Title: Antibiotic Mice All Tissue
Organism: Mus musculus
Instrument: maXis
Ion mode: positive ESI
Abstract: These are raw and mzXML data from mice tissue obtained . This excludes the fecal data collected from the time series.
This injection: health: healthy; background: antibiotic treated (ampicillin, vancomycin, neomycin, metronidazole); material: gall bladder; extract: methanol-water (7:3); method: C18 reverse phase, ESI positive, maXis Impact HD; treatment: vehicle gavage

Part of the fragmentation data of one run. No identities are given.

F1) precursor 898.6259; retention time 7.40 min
104.107 274
184.075 48
316.163 49
372.247 240
372.746 154
487.281 274
488.290 54
546.362 999
547.365 198
548.305 66
548.367 116

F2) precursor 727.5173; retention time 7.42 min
184.075 104
375.253 999
376.256 218

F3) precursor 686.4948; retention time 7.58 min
111.079 50
121.103 67
123.118 54
135.117 91
137.133 62
149.134 52
219.211 309
220.218 58
231.013 42
237.220 999
238.222 145
239.123 49
245.027 46
255.230 86
259.045 86
311.216 54
311.258 562
312.261 56
327.164 103
329.270 312
330.273 102
352.256 100
353.254 55
357.230 108
357.733 129
358.226 126
382.185 92
383.190 336
384.186 96
385.187 983
386.191 190
387.184 446
388.192 116
389.192 72
522.369 42
686.494 110

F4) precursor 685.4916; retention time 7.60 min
121.101 60
149.131 46
219.210 171
220.210 73
237.221 936
238.222 138
255.234 54
311.257 378
312.261 75
329.268 259
330.272 89
351.249 235
352.253 472
353.255 403
354.262 170
357.230 190
357.734 128
358.229 89
358.730 49
382.189 90
383.189 327
384.191 111
385.189 999
386.190 175
387.184 340
388.189 93
389.182 59
411.290 54

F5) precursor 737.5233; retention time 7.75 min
121.101 52
179.178 56
184.071 239
185.078 50
245.224 277
246.228 70
252.130 149
263.237 941
264.235 82
287.091 50
313.091 126
315.087 58
337.272 339
338.274 122
355.286 59
374.256 52
377.268 374
378.210 51
378.268 649
379.275 565
380.279 170
381.745 160
382.246 151
383.245 999
383.748 595
384.244 811
384.746 199
385.243 154
385.741 58
386.259 119
409.203 308
411.201 501
412.201 139
413.202 187
415.199 54
417.195 85

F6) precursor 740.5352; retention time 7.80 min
123.118 60
149.130 55
165.160 58
245.030 52
245.223 407
257.036 48
263.189 110
263.236 999
264.239 309
299.074 102
313.089 73
315.087 57
337.274 368
338.277 134
339.182 66
355.144 48
355.286 91
383.244 224
383.742 147
384.200 120
385.244 58
409.132 49
409.196 118
410.207 51
411.204 998
412.209 279
413.196 333
414.201 92
415.206 47
417.201 80
419.201 60
599.506 50
601.456 52
601.522 220
602.418 55
602.524 64

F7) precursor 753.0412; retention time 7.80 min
184.072 999
337.204 47
361.272 52
377.265 77
401.266 227
478.331 45
613.558 59
614.550 48

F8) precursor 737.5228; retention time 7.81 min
135.117 42
179.179 52
184.073 85
245.226 370
246.230 94
263.235 999
264.238 192
299.077 60
313.093 79
335.164 70
337.273 411
338.275 95
355.282 114
377.262 217
378.270 392
379.270 295
380.273 87
381.751 77
383.243 268
383.741 81
384.246 62
384.739 47
408.212 67
409.201 260
410.207 48
411.202 786
412.206 206
413.199 259
414.204 85
415.198 81

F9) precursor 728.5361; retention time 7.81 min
374.259 102
374.761 54
377.266 999
378.270 112

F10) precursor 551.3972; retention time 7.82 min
95.087 80
113.084 66
131.002 133
149.011 183
151.145 66
163.118 54
197.123 147
197.158 53
223.058 78
243.150 65
245.225 75
263.227 213
282.095 84
319.193 224
319.240 56
337.138 57
337.203 724
337.271 314
338.207 118
338.279 65
355.208 62
363.220 58
374.254 999
374.755 555
375.271 71
375.759 70
393.194 55
393.236 235
394.192 54

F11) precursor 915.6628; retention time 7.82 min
245.226 120
263.236 351
264.238 80
337.273 142
355.283 100
381.747 108
382.246 135
382.746 46
383.244 999
383.746 487
384.244 539
384.744 239
385.243 110
409.202 108
411.204 303
412.204 87
413.200 116
559.383 48
560.384 389
560.886 278
561.385 270
561.885 147
562.381 78

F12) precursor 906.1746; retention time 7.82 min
374.258 999
374.759 499
375.259 133
551.396 581
551.897 430
552.400 213
552.899 63

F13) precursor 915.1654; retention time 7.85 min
245.226 236
246.230 44
263.236 484
264.243 97
337.271 237
338.278 63
355.280 132
381.744 108
382.246 127
383.244 999
383.748 419
384.243 501
384.743 228
385.238 122
409.203 171
410.205 45
411.205 404
412.206 96
413.198 199
414.205 51
417.197 49
559.386 46
560.388 248
560.887 276
561.386 205
561.886 99
562.394 69

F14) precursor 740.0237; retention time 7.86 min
95.083 120
107.084 46
123.117 52
161.130 52
184.068 70
193.158 51
217.020 57
231.017 95
245.027 48
245.226 420
246.230 71
257.032 51
263.235 999
264.235 234
301.069 45
335.163 82
337.272 315
338.269 127
355.282 145
357.122 48
361.282 56
383.243 77
383.743 49
384.248 115
385.187 62
385.248 92
409.205 180
411.202 613
412.211 262
413.198 370
414.204 123
417.192 66
418.196 59
601.519 476
602.514 67
738.523 87

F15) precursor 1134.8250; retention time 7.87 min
393.226 75
429.206 82
503.246 43
595.483 40
721.479 79
722.464 66
758.549 44
778.541 61
779.560 51
780.460 105
780.553 999
781.562 397
782.554 178
783.505 44

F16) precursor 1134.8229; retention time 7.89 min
721.472 95
722.487 66
778.533 185
780.462 75
780.548 999
781.430 55
781.544 438
782.582 121

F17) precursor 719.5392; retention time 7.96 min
184.073 186
365.267 310
366.271 84
377.266 999
378.268 216
575.509 58
576.512 48
577.510 46

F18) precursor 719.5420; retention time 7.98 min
184.072 421
365.265 219
366.265 67
377.266 999
378.269 189
575.508 94
576.500 55

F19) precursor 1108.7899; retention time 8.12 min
721.481 63
780.550 999
781.554 443
782.557 107

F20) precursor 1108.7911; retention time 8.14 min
721.480 70
780.469 62
780.551 999
781.556 412
782.554 143

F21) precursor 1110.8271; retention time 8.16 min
184.074 64
411.199 67
597.493 42
721.474 102
778.543 48
779.544 50
780.551 999
781.447 54
781.561 481
782.553 120
1042.246 43

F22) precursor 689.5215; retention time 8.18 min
109.098 68
111.121 50
123.120 93
137.130 79
184.076 59
197.063 44
221.226 42
239.236 911
240.235 188
241.017 57
313.272 918
314.280 196
331.281 98
353.264 599
354.269 999
355.271 974
356.272 368
359.255 124
359.744 166
360.235 62
360.737 51
387.205 261
388.208 65
389.204 49
405.216 90
413.304 134
414.313 46
461.233 128
477.248 53
479.254 397
480.259 118
481.244 85
482.253 42
524.384 50
625.437 43
651.534 59

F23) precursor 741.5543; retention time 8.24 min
184.072 58
247.242 72
253.138 122
254.136 62
265.250 205
266.258 47
339.288 98
379.279 362
380.285 630
381.288 384
382.292 96
383.760 69
384.261 99
385.261 999
385.761 470
386.258 420
386.758 188
387.258 89
411.216 48
413.218 204
414.222 41
415.212 71
601.519 186
602.523 70

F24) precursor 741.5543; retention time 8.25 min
184.072 142
247.237 48
253.136 125
254.134 60
265.251 436
266.257 59
339.290 167
357.309 61
379.283 602
380.284 999
381.224 54
381.286 668
382.289 147
383.758 61
384.252 119
385.260 648
385.760 350
386.259 324
386.762 277
387.258 57
388.255 49
410.218 42
411.216 93
413.169 44
413.216 270
414.224 124
415.216 126
601.518 406
602.528 204
603.515 88
603.549 82

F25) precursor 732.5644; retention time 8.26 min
184.073 107
377.267 48
379.282 999
380.286 125

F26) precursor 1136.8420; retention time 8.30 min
184.069 56
265.250 48
339.289 77
704.460 57
721.480 101
722.468 42
778.543 58
779.565 46
780.555 999
781.554 408
782.565 143

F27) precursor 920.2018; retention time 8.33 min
247.242 68
265.251 234
266.256 65
283.263 42
339.290 189
340.289 45
357.298 310
358.306 60
383.761 72
384.262 91
385.261 999
385.761 466
386.259 525
386.761 203
387.260 102
387.763 40
411.221 56
413.220 304
414.223 59
415.219 108
561.909 41
562.410 54
563.406 488
563.911 381
564.410 337
564.907 166
565.404 80

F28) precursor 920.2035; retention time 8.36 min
265.251 458
266.256 63
283.256 49
339.291 403
340.296 79
357.300 516
358.303 134
383.761 67
384.259 65
385.261 999
385.762 373
386.258 565
386.762 206
387.260 136
387.752 48
411.221 74
413.217 487
414.224 98
415.216 211
419.214 59
421.216 48
562.917 63
563.405 466
563.904 370
564.405 280
564.905 183
565.413 122
565.905 42
769.505 65

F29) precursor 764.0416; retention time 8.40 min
184.072 999
185.075 229
186.078 126
405.297 56
760.576 233
761.586 108

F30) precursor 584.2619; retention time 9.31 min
227.117 56
269.108 53
271.106 70
286.128 312
287.134 55
299.138 999
300.137 161

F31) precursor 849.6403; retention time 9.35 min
133.105 46
184.074 72
221.077 40
284.010 92
284.998 41
423.311 524
424.311 74
449.326 999
450.331 247
451.337 64

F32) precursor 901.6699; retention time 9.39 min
184.074 41
268.000 66
268.999 46
283.997 173
305.977 68
322.010 41
449.323 296
450.326 86
475.338 999
476.341 263
477.346 67

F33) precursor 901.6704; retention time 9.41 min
104.106 49
267.998 105
283.996 173
305.976 64
325.005 41
449.323 229
450.327 104
475.267 49
475.336 999
476.342 189
562.259 43

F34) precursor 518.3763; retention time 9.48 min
249.070 151
305.131 501
306.140 86
361.148 89
361.193 999
362.145 43
362.193 318
417.257 356
418.255 148
473.321 101

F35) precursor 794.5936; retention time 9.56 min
92.053 52
143.074 63
164.009 164
184.074 999
185.068 104
185.086 161
264.287 60
339.278 55
627.523 52
651.534 63
652.541 64
655.574 89
675.500 53
791.493 58
792.630 72

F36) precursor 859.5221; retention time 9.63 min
147.108 51
160.128 42
161.136 48
184.041 50
184.073 999
185.080 60
267.996 122
268.025 42
283.994 216
285.002 42
478.244 58
478.337 48
506.247 50
575.399 42
575.506 91
600.497 71

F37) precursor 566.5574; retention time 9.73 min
252.266 120
253.270 79
264.270 999
265.269 134
281.291 76
282.278 585
283.282 93
299.310 46
310.307 336
311.316 72
327.337 67

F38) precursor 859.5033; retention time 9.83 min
104.105 85
146.983 61
184.072 999
269.003 127
283.997 281
285.012 74
286.001 62
469.278 61
575.508 58
577.495 64
599.486 54

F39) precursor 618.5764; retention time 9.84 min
125.991 72
203.164 74
204.979 80
211.947 70
247.243 70
262.248 166
264.205 80
264.264 485
282.276 174
311.944 114
312.995 68
329.963 87
331.923 77
331.950 146
333.948 67
349.971 94
393.967 146
413.977 210
414.960 75
416.969 70
455.877 70
455.996 116
475.991 196
477.988 211
478.968 66
539.927 116
540.011 999
557.931 79
558.011 436

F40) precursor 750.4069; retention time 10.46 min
119.088 55
120.970 100
128.153 49
148.993 52
184.072 88
203.179 90
269.220 69
279.261 49
307.295 58
361.265 178
386.930 63
387.288 84
389.283 49
608.506 54
611.541 101
612.519 60
613.582 63
709.382 999
710.378 323
711.379 415
712.369 126
713.386 56
